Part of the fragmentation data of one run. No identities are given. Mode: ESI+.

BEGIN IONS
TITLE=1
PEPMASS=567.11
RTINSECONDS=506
363.05 100
227.03 76
431.06 45
159.02 32
295.04 27
365.05 19
499.07 16
566.82 14
564.80 13
252.96 11
END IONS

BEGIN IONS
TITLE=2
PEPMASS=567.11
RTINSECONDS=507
227.03 100
363.05 81
159.02 55
431.06 37
295.04 27
432.06 12
310.20 11
89.57 10
564.56 10
567.08 10
END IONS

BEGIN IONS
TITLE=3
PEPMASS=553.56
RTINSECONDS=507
497.44 100
498.44 32
553.57 20
499.46 18
227.03 18
441.37 17
550.81 12
442.37 11
551.23 9
551.81 9
END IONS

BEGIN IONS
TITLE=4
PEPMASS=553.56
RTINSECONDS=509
497.45 100
498.45 25
441.36 10
227.03 10
508.71 8
509.71 7
553.57 6
499.45 5
515.46 5
550.81 5
END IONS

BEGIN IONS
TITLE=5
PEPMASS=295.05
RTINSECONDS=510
159.02 100
227.03 83
160.18 15
293.34 13
293.31 13
295.33 12
160.02 7
295.29 7
71.37 6
115.25 6
END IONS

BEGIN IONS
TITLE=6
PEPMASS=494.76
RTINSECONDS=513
494.73 100
227.03 32
159.02 10
363.05 5
242.37 3
492.71 3
453.95 2
494.45 2
381.43 2
95.30 2
END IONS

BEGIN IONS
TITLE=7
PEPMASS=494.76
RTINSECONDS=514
494.73 100
227.03 27
159.02 10
363.05 9
295.04 4
256.35 3
431.05 3
492.71 3
471.96 2
370.65 2
END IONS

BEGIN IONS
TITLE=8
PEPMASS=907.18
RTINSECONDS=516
227.03 100
703.10 38
363.04 35
431.05 34
567.08 28
295.03 24
635.09 22
771.11 20
228.04 18
243.01 18
END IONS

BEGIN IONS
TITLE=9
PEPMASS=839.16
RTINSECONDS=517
227.03 100
567.08 80
703.10 68
431.06 51
363.05 34
635.09 33
159.02 25
499.07 12
771.11 12
838.84 12
END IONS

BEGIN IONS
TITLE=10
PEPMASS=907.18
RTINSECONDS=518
227.03 100
363.05 42
635.09 27
431.06 21
567.08 21
159.02 21
771.12 18
703.10 17
904.86 15
499.07 12
END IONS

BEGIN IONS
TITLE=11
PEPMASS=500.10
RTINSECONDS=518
227.03 100
159.02 23
363.05 16
431.06 10
497.99 8
184.94 7
371.64 6
497.38 6
229.03 5
332.42 5
END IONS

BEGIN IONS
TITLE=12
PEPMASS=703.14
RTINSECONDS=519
227.03 100
431.06 56
499.07 47
159.02 34
363.05 33
432.06 18
703.10 17
567.08 15
228.04 13
669.69 13
END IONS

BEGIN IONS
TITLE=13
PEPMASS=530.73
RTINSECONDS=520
227.03 100
530.71 68
159.02 15
528.72 15
431.06 14
530.55 11
160.05 9
169.25 9
179.98 9
363.06 8
END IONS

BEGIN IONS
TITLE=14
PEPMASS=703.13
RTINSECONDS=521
431.06 100
227.03 83
363.05 47
159.02 42
499.07 25
567.08 20
501.07 13
216.99 13
228.03 13
295.03 13
END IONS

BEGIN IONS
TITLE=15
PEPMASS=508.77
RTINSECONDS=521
508.75 100
508.72 57
508.50 14
439.29 10
227.03 9
439.46 8
474.49 8
271.41 7
371.29 7
256.34 7
END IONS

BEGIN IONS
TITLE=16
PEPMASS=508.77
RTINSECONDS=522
508.75 100
439.29 21
256.35 13
506.71 12
453.94 10
490.46 10
188.17 10
256.39 10
505.60 9
508.87 9
END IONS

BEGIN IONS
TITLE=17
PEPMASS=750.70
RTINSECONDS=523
709.62 100
711.62 46
710.62 35
227.02 27
712.62 14
713.63 14
653.55 12
613.33 12
717.74 11
281.26 10
END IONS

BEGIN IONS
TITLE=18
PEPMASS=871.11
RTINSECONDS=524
227.03 100
363.05 40
567.08 27
499.07 24
159.01 21
431.05 17
295.03 16
421.02 16
456.99 14
635.08 13
END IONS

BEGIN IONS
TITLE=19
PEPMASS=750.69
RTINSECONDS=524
709.62 100
711.62 47
227.03 41
710.62 34
431.07 29
712.62 21
159.02 18
747.77 16
363.05 16
693.59 16
END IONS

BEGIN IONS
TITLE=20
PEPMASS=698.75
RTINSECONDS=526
226.99 100
430.98 67
566.98 31
699.11 21
158.99 18
698.61 16
634.99 15
567.05 14
362.99 12
431.99 11
END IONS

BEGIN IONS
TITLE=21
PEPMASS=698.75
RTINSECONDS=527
226.99 100
430.99 59
698.60 51
158.99 42
362.98 41
566.99 26
699.11 18
498.98 14
634.98 14
429.00 10
END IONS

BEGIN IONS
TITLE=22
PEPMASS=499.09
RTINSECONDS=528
226.99 100
496.65 20
362.98 17
227.99 16
158.99 12
294.99 12
495.65 11
496.41 11
497.40 11
499.44 10
END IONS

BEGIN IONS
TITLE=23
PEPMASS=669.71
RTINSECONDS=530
226.99 100
670.08 65
498.98 50
430.99 46
362.99 40
669.57 38
566.98 29
294.99 22
669.78 18
634.99 17
END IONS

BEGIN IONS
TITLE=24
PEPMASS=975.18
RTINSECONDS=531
227.03 100
363.05 36
839.12 34
703.10 31
431.06 29
499.07 17
771.11 15
567.08 13
635.10 13
228.03 9
END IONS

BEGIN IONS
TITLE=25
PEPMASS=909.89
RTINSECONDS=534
909.70 100
226.99 44
631.36 32
909.80 26
498.99 24
537.31 20
634.99 20
702.98 19
430.99 16
770.99 15
END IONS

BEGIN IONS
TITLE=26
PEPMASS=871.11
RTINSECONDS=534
226.99 100
430.99 26
158.99 26
362.98 25
566.99 24
634.99 23
498.99 19
868.68 12
867.67 12
431.99 11
END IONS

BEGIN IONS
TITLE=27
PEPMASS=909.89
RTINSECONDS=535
909.71 100
226.99 51
631.36 43
430.98 32
537.32 30
702.98 28
581.31 27
555.33 26
770.98 25
613.35 24
END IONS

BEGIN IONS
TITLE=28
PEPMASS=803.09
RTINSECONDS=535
226.99 100
362.99 30
498.98 23
158.99 22
430.99 19
634.99 11
294.99 10
608.95 10
566.98 9
197.17 9
END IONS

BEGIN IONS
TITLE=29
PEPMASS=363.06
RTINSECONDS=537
226.99 100
158.99 80
363.30 12
361.29 11
360.29 6
228.99 6
362.75 5
90.99 5
161.00 4
157.02 4
END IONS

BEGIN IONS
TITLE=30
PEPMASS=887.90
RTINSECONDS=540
887.71 100
591.36 59
609.37 26
226.99 18
531.33 18
592.36 18
549.34 15
559.32 11
608.36 10
869.70 10
END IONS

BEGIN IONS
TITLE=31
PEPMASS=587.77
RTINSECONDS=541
587.64 100
226.99 31
431.00 14
587.50 12
521.24 9
587.72 9
287.17 8
347.21 8
553.47 8
554.95 8
END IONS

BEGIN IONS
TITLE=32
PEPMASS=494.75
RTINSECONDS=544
494.65 100
226.99 30
362.99 12
158.99 5
430.98 4
242.32 3
294.99 3
270.36 3
373.95 2
357.21 2
END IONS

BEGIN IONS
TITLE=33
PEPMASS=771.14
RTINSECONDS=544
226.99 100
498.98 39
430.98 36
362.99 27
634.98 22
158.99 14
566.98 14
702.98 8
138.48 7
158.84 7
END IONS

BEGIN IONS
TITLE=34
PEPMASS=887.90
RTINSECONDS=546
887.57 100
591.26 45
609.27 24
592.26 24
226.95 11
531.24 10
608.26 9
610.27 8
515.25 7
607.26 7
END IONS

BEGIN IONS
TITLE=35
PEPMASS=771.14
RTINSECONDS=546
226.95 100
430.91 52
498.90 38
634.87 21
362.92 15
158.96 15
702.86 14
566.89 13
567.88 8
770.85 7
END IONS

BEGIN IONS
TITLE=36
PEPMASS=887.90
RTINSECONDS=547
887.72 100
591.36 39
609.37 19
559.33 13
608.36 12
531.33 12
592.36 11
610.37 9
226.99 9
548.33 9
END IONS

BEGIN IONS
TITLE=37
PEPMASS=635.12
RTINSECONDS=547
226.99 100
362.99 75
158.99 53
430.99 40
498.98 24
363.99 16
294.98 13
431.99 12
633.21 12
566.98 10
END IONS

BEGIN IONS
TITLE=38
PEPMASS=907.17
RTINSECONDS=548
226.99 100
537.31 56
555.33 42
631.36 41
362.99 28
581.32 22
613.34 22
632.36 22
770.98 20
538.32 20
END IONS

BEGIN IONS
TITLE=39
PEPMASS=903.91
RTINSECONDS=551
226.99 100
631.36 32
770.98 29
537.31 26
362.99 20
634.98 17
702.99 17
903.72 15
566.99 14
587.36 13
END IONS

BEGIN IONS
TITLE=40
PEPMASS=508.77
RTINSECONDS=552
508.67 100
371.22 9
242.97 8
148.10 8
158.99 8
487.40 8
318.84 7
475.89 7
509.08 7
311.34 7
END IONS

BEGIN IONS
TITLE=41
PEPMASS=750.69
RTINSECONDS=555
709.62 100
711.62 37
710.62 33
227.03 29
693.58 20
747.10 16
431.05 15
750.76 14
748.09 13
567.09 12
END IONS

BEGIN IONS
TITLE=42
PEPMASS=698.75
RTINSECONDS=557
226.99 100
430.99 44
699.10 30
566.98 25
698.61 22
362.99 21
158.99 15
634.99 15
498.98 14
228.00 9
END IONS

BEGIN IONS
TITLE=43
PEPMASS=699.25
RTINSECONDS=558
226.95 100
430.91 49
566.89 38
698.98 26
498.90 22
362.93 14
431.92 13
158.96 12
699.48 10
634.87 8
END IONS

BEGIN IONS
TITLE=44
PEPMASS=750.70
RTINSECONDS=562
709.50 100
711.50 52
710.50 48
712.50 19
713.50 6
226.99 5
430.99 4
158.99 3
362.99 3
695.47 3
END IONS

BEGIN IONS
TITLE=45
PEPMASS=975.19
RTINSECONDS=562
226.99 100
702.98 41
362.99 38
430.99 37
838.98 35
770.98 25
498.98 19
294.99 18
566.99 18
634.98 17
END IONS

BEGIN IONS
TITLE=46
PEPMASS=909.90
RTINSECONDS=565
909.55 100
226.95 87
430.91 31
631.25 25
555.24 23
498.90 23
634.88 21
537.23 20
362.92 20
566.89 20
END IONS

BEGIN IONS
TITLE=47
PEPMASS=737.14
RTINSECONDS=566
226.95 100
362.92 31
430.91 30
566.89 29
158.96 16
735.50 12
329.25 12
294.95 11
498.90 11
135.18 11
END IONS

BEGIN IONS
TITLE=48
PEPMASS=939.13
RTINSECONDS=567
226.95 100
362.92 31
430.91 30
634.87 17
566.88 15
158.96 12
702.86 12
634.92 12
498.91 10
294.94 10
END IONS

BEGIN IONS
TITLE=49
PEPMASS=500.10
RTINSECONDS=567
226.95 100
158.96 23
362.92 17
294.93 8
320.86 6
430.91 5
227.96 5
466.29 5
395.72 4
115.90 4
END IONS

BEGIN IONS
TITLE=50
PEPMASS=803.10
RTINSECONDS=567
226.95 100
430.91 52
362.93 49
158.96 22
498.89 19
566.89 16
270.98 15
294.94 15
702.87 13
175.04 13
END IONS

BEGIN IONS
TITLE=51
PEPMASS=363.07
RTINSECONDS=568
226.95 100
158.96 92
90.98 7
363.17 7
227.95 6
361.23 5
363.25 5
362.69 5
99.35 4
220.22 4
END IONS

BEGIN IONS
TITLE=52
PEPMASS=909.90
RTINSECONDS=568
226.95 100
909.54 65
631.25 44
362.92 42
613.23 33
430.91 29
498.90 26
634.87 26
770.85 26
909.65 21
END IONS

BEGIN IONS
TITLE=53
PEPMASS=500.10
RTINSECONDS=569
226.95 100
362.92 22
294.94 17
158.96 11
430.92 10
227.95 8
496.57 6
190.30 6
497.34 6
497.82 6
END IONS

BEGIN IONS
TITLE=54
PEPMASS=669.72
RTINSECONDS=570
226.95 100
362.92 38
669.47 24
669.96 23
498.90 22
430.91 21
158.96 19
530.83 18
667.53 16
143.05 15
END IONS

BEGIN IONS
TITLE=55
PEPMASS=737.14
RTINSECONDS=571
226.95 100
430.91 61
362.92 30
158.96 22
735.50 19
634.88 15
566.89 14
498.90 12
702.86 11
474.38 11
END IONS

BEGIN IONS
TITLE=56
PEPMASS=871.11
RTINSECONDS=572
226.95 100
430.91 29
362.92 25
566.88 24
498.90 19
294.94 19
832.30 15
158.97 13
867.68 12
869.54 12
END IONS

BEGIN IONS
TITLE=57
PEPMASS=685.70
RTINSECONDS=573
685.55 100
226.99 4
683.55 3
158.99 2
683.73 2
685.73 2
244.97 2
414.76 2
429.17 2
481.47 2
END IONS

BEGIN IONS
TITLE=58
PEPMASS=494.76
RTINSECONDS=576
494.65 100
226.99 34
158.99 10
362.98 8
294.98 6
357.20 5
185.24 4
494.36 4
195.41 4
494.72 4
END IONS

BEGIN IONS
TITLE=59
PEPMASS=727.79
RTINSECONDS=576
685.55 100
686.55 45
687.56 11
688.56 2
END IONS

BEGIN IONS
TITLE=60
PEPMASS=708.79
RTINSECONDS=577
708.51 100
663.45 92
495.27 65
664.46 37
551.33 30
496.27 17
439.20 15
607.39 15
665.46 11
552.33 11
END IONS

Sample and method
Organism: Cyanobacteria
Instrument: maXis
Preparation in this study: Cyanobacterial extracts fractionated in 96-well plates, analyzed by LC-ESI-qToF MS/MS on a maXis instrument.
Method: LC-ESI-qToF MS/MS, maXis
Dataset: Cyanobacteria
